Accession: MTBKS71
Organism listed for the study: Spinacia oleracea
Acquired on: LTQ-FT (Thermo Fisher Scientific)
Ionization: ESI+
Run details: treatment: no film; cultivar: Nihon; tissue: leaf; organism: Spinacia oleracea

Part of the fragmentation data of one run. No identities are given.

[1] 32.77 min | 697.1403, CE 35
{"data": {"345.049": 100, "329.983": 17, "353.023": 12, "260.033": 9}}

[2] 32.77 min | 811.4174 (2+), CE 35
{"data": {"736.537": 100, "680.080": 71, "1164.387": 19, "722.635": 16, "737.451": 16, "788.080": 15, "1165.423": 15, "666.468": 14, "665.783": 11, "680.993": 10, "1221.382": 10, "1222.464": 9, "1065.364": 8, "793.660": 7, "727.689": 6, "1066.409": 6, "994.325": 5, "788.894": 4}}

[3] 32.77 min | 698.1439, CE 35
{"data": {"345.054": 100, "346.080": 35, "330.048": 15, "352.983": 14, "260.081": 9, "331.136": 5, "354.073": 4}}

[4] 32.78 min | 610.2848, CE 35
{"data": {"448.211": 100, "397.212": 91, "577.229": 21, "398.214": 21, "449.292": 21, "195.143": 18, "365.183": 14, "368.172": 12, "436.076": 10, "236.187": 9, "578.206": 8, "366.192": 5}}

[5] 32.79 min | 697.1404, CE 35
{"data": {"345.028": 100, "330.012": 15, "353.048": 12, "260.068": 8}}

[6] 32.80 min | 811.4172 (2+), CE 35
{"data": {"736.923": 100, "680.059": 81, "736.294": 45, "788.104": 23, "680.886": 21, "722.677": 21, "666.619": 20, "1164.445": 20, "1165.442": 19, "1221.502": 13, "1222.523": 12, "665.773": 11, "727.751": 10, "1065.420": 9, "1066.460": 8, "793.183": 7, "1166.476": 7, "793.995": 6, "789.029": 5, "723.516": 5, "994.406": 5}}

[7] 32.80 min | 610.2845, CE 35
{"data": {"397.190": 100, "448.159": 97, "398.220": 27, "449.161": 27, "577.200": 21, "195.072": 17, "365.146": 15, "436.070": 14, "368.215": 12, "236.101": 9, "578.356": 8, "366.231": 5, "174.158": 4}}

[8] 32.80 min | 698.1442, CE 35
{"data": {"345.087": 100, "346.084": 36, "330.013": 14, "352.940": 12, "260.116": 9, "331.144": 5, "354.012": 4}}

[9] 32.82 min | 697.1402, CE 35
{"data": {"345.096": 100, "330.111": 15, "352.998": 13, "260.090": 10}}

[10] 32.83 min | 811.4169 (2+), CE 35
{"data": {"736.971": 100, "680.289": 54, "736.222": 47, "679.652": 34, "1164.502": 23, "666.508": 23, "1165.482": 22, "788.500": 21, "1222.423": 14, "722.532": 14, "665.819": 14, "680.977": 12, "793.994": 11, "1221.469": 10, "723.236": 9, "1166.485": 9, "1066.449": 9, "1065.417": 8, "793.149": 8, "727.530": 7, "787.742": 6, "995.448": 6}}

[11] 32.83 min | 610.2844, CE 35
{"data": {"448.152": 100, "397.219": 96, "398.194": 26, "449.277": 24, "577.214": 22, "195.060": 17, "365.213": 13, "436.156": 13, "368.181": 10, "236.157": 9, "578.199": 9, "366.258": 5, "174.157": 4}}

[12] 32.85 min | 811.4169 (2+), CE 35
{"data": {"736.928": 100, "680.438": 63, "736.270": 48, "679.737": 39, "666.042": 32, "722.704": 21, "1165.429": 20, "1164.438": 19, "788.429": 18, "1221.405": 11, "1222.417": 11, "666.930": 10, "728.072": 10, "1065.413": 10, "1066.458": 10, "793.110": 9, "1166.433": 8, "794.029": 7, "787.826": 7, "994.389": 6, "1223.442": 5, "308.227": 5}}

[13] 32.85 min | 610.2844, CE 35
{"data": {"448.214": 100, "397.207": 96, "398.210": 24, "577.249": 22, "449.311": 19, "195.136": 19, "365.205": 13, "368.217": 11, "436.186": 11, "236.202": 9, "578.250": 8, "366.279": 5}}

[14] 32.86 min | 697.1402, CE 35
{"data": {"345.078": 100, "330.122": 14, "352.982": 14, "260.051": 9}}

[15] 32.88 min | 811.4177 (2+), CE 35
{"data": {"736.551": 100, "680.419": 50, "679.730": 37, "666.111": 24, "737.433": 22, "1164.383": 22, "722.621": 18, "1165.437": 17, "788.121": 16, "1222.460": 11, "1221.469": 10, "1065.418": 9, "793.068": 9, "727.839": 9, "1066.390": 6, "666.917": 6, "994.323": 5, "1166.387": 5, "793.817": 5}}

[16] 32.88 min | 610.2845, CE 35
{"data": {"448.180": 100, "397.195": 98, "398.210": 25, "577.201": 24, "449.222": 24, "195.116": 17, "365.239": 13, "436.181": 12, "368.080": 11, "578.333": 10, "236.172": 10, "366.231": 5}}

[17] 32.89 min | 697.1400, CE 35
{"data": {"345.070": 100, "330.191": 13, "353.097": 12, "260.108": 9}}

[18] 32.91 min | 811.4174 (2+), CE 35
{"data": {"736.531": 100, "679.980": 72, "1164.441": 20, "722.587": 17, "1165.465": 15, "665.811": 14, "737.446": 13, "666.460": 13, "788.519": 12, "1221.502": 11, "1065.380": 10, "680.976": 10, "787.744": 9, "1222.534": 9, "793.117": 8, "994.325": 6, "727.861": 6, "1066.423": 6, "1166.445": 5, "793.975": 4}}

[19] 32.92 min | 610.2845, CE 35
{"data": {"397.237": 100, "448.153": 99, "398.247": 26, "577.179": 24, "449.176": 24, "195.101": 16, "365.193": 15, "436.139": 14, "368.137": 12, "236.174": 9, "578.246": 8, "366.265": 5}}

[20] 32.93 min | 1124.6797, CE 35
{"data": {"1066.551": 100, "1065.710": 33, "1106.555": 28, "1067.624": 8, "995.557": 8, "1038.546": 7, "1105.675": 5}}

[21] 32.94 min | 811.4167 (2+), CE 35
{"data": {"736.582": 100, "680.554": 46, "679.844": 34, "737.388": 30, "666.156": 26, "1164.512": 20, "722.638": 19, "1165.488": 18, "788.264": 14, "793.936": 9, "1222.461": 9, "1066.391": 8, "1221.471": 7, "667.001": 7, "728.538": 7, "793.157": 6, "1166.495": 6, "1065.456": 6, "994.483": 5, "727.667": 4}}

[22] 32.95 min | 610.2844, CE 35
{"data": {"397.195": 100, "448.128": 97, "577.176": 23, "398.250": 22, "449.268": 21, "195.091": 17, "365.211": 14, "436.189": 12, "368.188": 11, "578.250": 9, "236.146": 8, "366.278": 5}}

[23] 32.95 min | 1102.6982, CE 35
{"data": {"666.192": 100, "665.196": 92, "1084.498": 44, "1044.349": 39, "648.269": 35, "647.322": 22, "485.440": 21, "486.352": 20, "892.369": 11, "487.336": 11, "989.448": 10, "607.413": 10, "893.354": 8, "339.128": 7, "746.279": 7, "608.375": 7, "505.262": 6, "891.561": 5, "504.188": 5, "1074.281": 5, "536.134": 5, "391.141": 5}}

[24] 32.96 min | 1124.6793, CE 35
{"data": {"1066.566": 100, "1065.648": 42, "1106.662": 25, "1067.611": 10, "1105.781": 10, "995.494": 9, "1038.583": 5, "864.401": 4, "1096.630": 4}}

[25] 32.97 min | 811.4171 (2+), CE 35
{"data": {"736.558": 100, "680.598": 51, "679.705": 29, "737.429": 23, "666.036": 22, "1164.412": 18, "1165.411": 16, "788.056": 15, "723.041": 14, "1221.368": 10, "1222.439": 8, "727.622": 8, "1066.340": 8, "1065.381": 7, "722.270": 7, "793.196": 7, "793.939": 5, "666.964": 5, "1166.488": 4, "995.453": 4, "994.409": 4}}

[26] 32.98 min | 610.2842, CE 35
{"data": {"397.216": 100, "448.166": 98, "398.219": 24, "577.220": 23, "449.233": 21, "195.083": 18, "365.209": 15, "368.143": 12, "436.122": 12, "236.144": 9, "578.237": 8, "366.187": 4}}

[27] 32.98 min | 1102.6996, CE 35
{"data": {"665.228": 100, "666.305": 100, "1084.464": 34, "647.296": 34, "1044.478": 30, "486.255": 27, "485.339": 25, "648.403": 23, "1083.458": 13, "607.323": 11, "892.410": 11, "608.363": 10, "893.251": 10, "1043.715": 10, "487.267": 7, "339.147": 6, "834.315": 6, "891.304": 5, "989.351": 5, "391.237": 5, "504.141": 5, "971.666": 5}}

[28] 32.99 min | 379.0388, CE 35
{"data": {"309.969": 100, "310.945": 89}}

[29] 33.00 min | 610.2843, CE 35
{"data": {"448.154": 100, "397.227": 94, "398.242": 26, "449.290": 26, "577.219": 21, "195.141": 18, "365.232": 14, "436.069": 12, "236.104": 10, "368.113": 9, "578.174": 8, "366.279": 5}}

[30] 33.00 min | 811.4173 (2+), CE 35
{"data": {"736.669": 100, "680.460": 62, "666.078": 25, "737.451": 23, "679.757": 22, "722.857": 20, "1165.464": 18, "1164.460": 16, "788.093": 13, "1222.468": 12, "727.785": 9, "789.065": 7, "1221.496": 7, "793.997": 7, "1066.454": 7, "1166.418": 7, "1065.447": 6, "793.048": 5, "1223.590": 4}}

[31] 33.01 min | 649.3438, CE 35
{"data": {"631.322": 100, "618.117": 34, "396.328": 31, "566.495": 26, "435.352": 24, "428.276": 12, "632.516": 12, "345.154": 11, "272.818": 8, "544.295": 8, "419.247": 7, "533.416": 7}}

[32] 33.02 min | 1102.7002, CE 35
{"data": {"666.278": 100, "665.169": 89, "1084.616": 31, "1044.442": 30, "648.199": 29, "647.190": 18, "485.354": 18, "486.287": 14, "608.352": 11, "607.301": 9, "339.141": 9, "1083.836": 7, "391.328": 7, "971.170": 7, "537.271": 6, "632.146": 5, "515.190": 5, "487.293": 5, "633.206": 5, "372.310": 4, "834.236": 4, "875.295": 4}}

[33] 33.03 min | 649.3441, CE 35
{"data": {"631.282": 100, "529.530": 62, "242.932": 55, "605.255": 42, "228.857": 38, "580.983": 26, "315.107": 26}}

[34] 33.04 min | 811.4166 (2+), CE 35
{"data": {"736.921": 100, "680.060": 92, "736.271": 55, "666.040": 29, "722.634": 29, "788.077": 24, "1164.471": 23, "1165.496": 21, "680.875": 20, "1221.431": 14, "1065.427": 13, "1222.494": 13, "793.190": 13, "1066.368": 8, "1166.457": 8, "994.421": 7, "666.809": 6, "794.053": 6, "723.409": 6, "788.905": 6, "1223.448": 5, "737.844": 5}}

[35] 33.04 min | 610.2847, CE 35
{"data": {"397.208": 100, "448.143": 93, "577.254": 25, "449.164": 23, "398.251": 22, "195.108": 18, "436.098": 13, "365.202": 13, "368.128": 10, "236.150": 9, "578.224": 9, "366.262": 6}}

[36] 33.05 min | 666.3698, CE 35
{"data": {"631.047": 100, "339.324": 89, "469.410": 89, "325.213": 66, "487.219": 55, "486.257": 46, "620.125": 36, "638.343": 31, "417.407": 26, "567.623": 25, "608.180": 24, "498.423": 22, "648.199": 21, "323.138": 20, "345.010": 20, "340.177": 19, "622.072": 18, "553.231": 15, "505.139": 14, "552.188": 13, "233.186": 12, "421.303": 12}}

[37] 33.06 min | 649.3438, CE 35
{"data": {"528.418": 100, "632.253": 84, "631.221": 75, "587.971": 73, "593.354": 59, "408.458": 37, "345.296": 35, "423.402": 25, "359.336": 17}}

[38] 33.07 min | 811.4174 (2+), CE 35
{"data": {"736.514": 100, "680.499": 56, "679.796": 35, "737.393": 23, "666.077": 22, "1164.435": 19, "1165.477": 17, "788.072": 15, "723.023": 15, "1222.422": 10, "722.317": 9, "1221.391": 9, "793.147": 8, "1065.332": 8, "1166.457": 7, "1066.398": 6, "788.931": 5, "727.685": 5, "671.496": 5, "994.377": 5, "667.007": 4}}

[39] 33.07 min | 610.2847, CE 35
{"data": {"397.214": 100, "448.182": 96, "398.207": 24, "577.202": 23, "449.178": 20, "195.086": 17, "365.206": 13, "436.136": 11, "368.139": 10, "236.173": 9, "578.318": 8, "366.210": 5}}

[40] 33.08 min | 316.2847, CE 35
{"data": {"298.290": 100, "280.252": 64}}

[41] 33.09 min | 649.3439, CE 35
{"data": {"630.859": 100, "345.292": 97, "632.222": 56, "416.171": 53, "359.080": 50, "573.353": 42, "604.265": 41, "242.756": 34, "450.094": 32, "581.496": 28, "346.964": 28, "622.301": 25, "364.183": 22, "241.255": 20, "405.395": 20, "621.409": 14, "421.372": 12}}

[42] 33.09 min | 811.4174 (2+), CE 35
{"data": {"736.570": 100, "680.047": 71, "737.425": 27, "666.120": 22, "1164.399": 20, "722.637": 17, "1165.402": 16, "788.108": 15, "680.817": 14, "1221.467": 11, "1222.478": 9, "793.742": 9, "1065.341": 8, "1066.379": 7, "788.917": 6, "728.175": 5, "1166.441": 5, "995.382": 4, "723.548": 4, "667.006": 4}}

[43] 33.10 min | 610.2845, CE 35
{"data": {"397.206": 100, "448.198": 97, "398.225": 25, "449.295": 25, "577.153": 23, "195.100": 19, "365.218": 14, "436.071": 13, "368.140": 12, "578.230": 9, "236.119": 9, "366.175": 4}}

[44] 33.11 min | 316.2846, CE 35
{"data": {"298.262": 100, "280.278": 71, "262.316": 5}}

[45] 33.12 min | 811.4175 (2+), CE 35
{"data": {"736.972": 100, "736.216": 56, "680.329": 47, "679.722": 45, "1164.479": 27, "666.452": 26, "1165.494": 20, "723.115": 20, "788.519": 19, "681.002": 18, "1221.496": 15, "1065.379": 13, "665.759": 12, "1222.481": 11, "787.714": 11, "722.380": 10, "793.016": 9, "793.921": 8, "1066.443": 8, "727.673": 8, "1166.517": 6, "994.410": 6}}

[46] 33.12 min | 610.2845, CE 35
{"data": {"448.201": 100, "397.189": 98, "398.269": 28, "577.233": 25, "449.214": 24, "195.147": 18, "365.228": 12, "368.169": 12, "436.242": 10, "236.235": 8, "578.250": 8, "366.291": 5}}

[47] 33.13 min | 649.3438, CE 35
{"data": {"611.190": 100, "619.584": 59, "276.838": 58, "289.093": 51, "561.587": 45, "583.880": 28, "427.272": 21}}

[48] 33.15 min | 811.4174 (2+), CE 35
{"data": {"736.579": 100, "680.399": 58, "679.678": 26, "666.029": 25, "737.368": 21, "1165.477": 16, "1164.445": 16, "722.602": 16, "788.454": 14, "1222.452": 11, "1065.382": 9, "793.002": 8, "1221.489": 8, "1066.413": 8, "787.637": 6, "727.575": 6, "1166.564": 5}}

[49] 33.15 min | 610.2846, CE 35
{"data": {"397.239": 100, "448.172": 100, "398.233": 25, "577.183": 25, "449.190": 22, "195.062": 19, "365.234": 15, "436.090": 14, "368.114": 12, "236.246": 9, "578.273": 8, "366.194": 5}}

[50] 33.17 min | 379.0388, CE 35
{"data": {"309.963": 100, "311.051": 63}}

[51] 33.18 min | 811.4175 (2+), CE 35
{"data": {"736.580": 100, "680.048": 73, "722.562": 18, "1164.456": 17, "1165.425": 17, "666.490": 16, "737.403": 16, "665.797": 14, "788.483": 14, "681.026": 12, "1221.483": 11, "1222.442": 11, "1065.427": 8, "793.054": 8, "723.428": 7, "1066.441": 7, "787.726": 6, "727.706": 6, "1166.450": 5, "793.864": 5, "728.444": 4, "994.318": 4}}

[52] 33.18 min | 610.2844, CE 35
{"data": {"448.201": 100, "397.203": 97, "577.237": 26, "449.220": 21, "398.228": 21, "195.164": 18, "436.135": 14, "365.187": 13, "368.177": 11, "236.154": 9, "578.214": 8, "366.184": 5}}

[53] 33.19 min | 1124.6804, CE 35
{"data": {"1066.526": 100, "1065.576": 36, "1106.546": 26, "1067.527": 8, "1105.572": 8, "995.578": 7, "1038.565": 6, "994.776": 5}}

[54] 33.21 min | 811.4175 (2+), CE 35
{"data": {"736.559": 100, "679.780": 43, "680.475": 39, "666.032": 26, "788.075": 18, "1164.439": 18, "737.390": 17, "1165.417": 16, "723.010": 13, "793.452": 11, "1221.453": 10, "1065.330": 10, "1222.453": 9, "722.318": 8, "1066.445": 6, "727.557": 6, "994.326": 5, "666.897": 5, "788.917": 4, "308.234": 4}}

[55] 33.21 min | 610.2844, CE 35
{"data": {"397.220": 100, "448.135": 99, "398.205": 26, "577.183": 24, "449.241": 21, "195.099": 18, "365.240": 13, "436.071": 13, "368.134": 13, "236.124": 9, "578.304": 8, "366.324": 5}}

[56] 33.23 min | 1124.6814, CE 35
{"data": {"1066.560": 100, "1065.656": 40, "1106.576": 27, "1105.689": 9, "995.582": 8, "1067.618": 7, "1038.558": 6}}

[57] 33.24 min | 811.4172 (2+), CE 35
{"data": {"736.636": 100, "680.128": 66, "737.398": 31, "666.083": 22, "680.930": 19, "1165.353": 19, "723.005": 18, "788.216": 15, "1164.375": 13, "1222.459": 12, "1066.434": 7, "794.060": 6, "1221.551": 6, "789.053": 6, "793.138": 6, "1065.376": 5, "1166.433": 5, "1223.514": 5, "994.440": 5, "727.661": 5, "666.785": 4}}

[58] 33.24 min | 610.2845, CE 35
{"data": {"448.151": 100, "397.220": 95, "398.253": 23, "577.189": 23, "449.152": 22, "195.135": 17, "436.069": 13, "365.245": 13, "368.160": 12, "236.201": 9, "578.199": 8, "366.274": 5}}

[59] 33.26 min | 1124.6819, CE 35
{"data": {"1066.531": 100, "1065.507": 85, "1106.535": 28, "1105.539": 19, "995.542": 8, "994.523": 7, "1067.593": 7, "1038.639": 6, "1037.503": 4, "863.351": 4}}

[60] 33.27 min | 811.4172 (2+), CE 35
{"data": {"736.995": 100, "680.440": 70, "736.236": 58, "679.758": 42, "666.058": 33, "1164.410": 26, "1165.512": 23, "788.183": 22, "722.632": 21, "1221.500": 13, "1065.316": 12, "1222.481": 12, "1066.393": 11, "793.183": 10, "666.921": 8, "723.406": 7, "794.051": 7, "728.047": 7, "1166.547": 6, "788.915": 6, "994.390": 5, "1223.510": 5}}

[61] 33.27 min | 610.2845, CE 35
{"data": {"448.186": 100, "397.225": 99, "577.202": 23, "398.340": 23, "449.179": 22, "195.108": 19, "365.223": 15, "436.072": 14, "368.150": 10, "578.303": 10, "236.180": 9, "366.249": 5}}

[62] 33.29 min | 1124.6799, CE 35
{"data": {"1066.565": 100, "1065.710": 39, "1106.542": 27, "995.517": 9, "1105.491": 6, "1067.604": 6, "1038.602": 6}}

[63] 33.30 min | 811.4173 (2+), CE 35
{"data": {"736.616": 100, "680.053": 68, "737.435": 32, "666.469": 23, "680.928": 23, "1165.467": 21, "722.675": 18, "788.148": 16, "1164.505": 15, "793.603": 12, "1222.471": 10, "665.776": 9, "1221.595": 8, "788.969": 8, "1066.388": 7, "1166.458": 7, "1065.377": 6, "728.498": 5, "994.340": 5, "727.673": 4, "723.490": 4}}
